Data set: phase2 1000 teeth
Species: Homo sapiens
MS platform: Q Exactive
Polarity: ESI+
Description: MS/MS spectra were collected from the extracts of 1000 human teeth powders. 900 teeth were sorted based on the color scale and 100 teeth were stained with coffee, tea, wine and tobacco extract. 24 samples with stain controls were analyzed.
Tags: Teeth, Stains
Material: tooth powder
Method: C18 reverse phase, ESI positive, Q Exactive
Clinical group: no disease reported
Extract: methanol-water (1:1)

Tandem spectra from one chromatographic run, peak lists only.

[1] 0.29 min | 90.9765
strong (>30%): 90.9766 81.0331
medium (5-30%): 88.0233 79.0180

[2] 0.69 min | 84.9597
strong (>30%): 85.0761 84.9597
medium (5-30%): 85.0838 85.0649 85.0476 85.0397 85.0284

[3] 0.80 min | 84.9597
strong (>30%): 84.9597
medium (5-30%): 85.0838 85.0760 85.0476 85.0397 85.0285
weak (<5%): 85.0649

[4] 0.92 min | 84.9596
strong (>30%): 84.9597
medium (5-30%): 85.0838 85.0760 85.0475 85.0397 85.0285
weak (<5%): 85.0648

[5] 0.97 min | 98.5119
strong (>30%): 87.0040
medium (5-30%): 96.0092 90.9476 81.0335 77.9989
weak (<5%): 82.0651 82.0287 81.0699 80.0498

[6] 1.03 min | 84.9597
strong (>30%): 84.9597
medium (5-30%): 85.0760 85.0474 85.0397 85.0285
weak (<5%): 85.0841 85.0649

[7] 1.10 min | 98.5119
strong (>30%): 87.0040
medium (5-30%): 96.0092 90.9476 77.9989
weak (<5%): 82.0652 81.0699 81.0334 80.0497

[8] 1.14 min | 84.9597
strong (>30%): 84.9597
weak (<5%): 76.8985

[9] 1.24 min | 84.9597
strong (>30%): 84.9597
medium (5-30%): 85.0761 85.0475 85.0397 85.0285
weak (<5%): 85.0841 85.0648

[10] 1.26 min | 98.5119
strong (>30%): 87.0040
medium (5-30%): 96.0091 90.9476 77.9988
weak (<5%): 82.0651 81.0701 81.0447 81.0335 80.0495

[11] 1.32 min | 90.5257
strong (>30%): 88.0232 79.0180

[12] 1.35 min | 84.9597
strong (>30%): 84.9597
medium (5-30%): 85.0760 85.0476 85.0396 85.0285
weak (<5%): 85.0840 85.0648
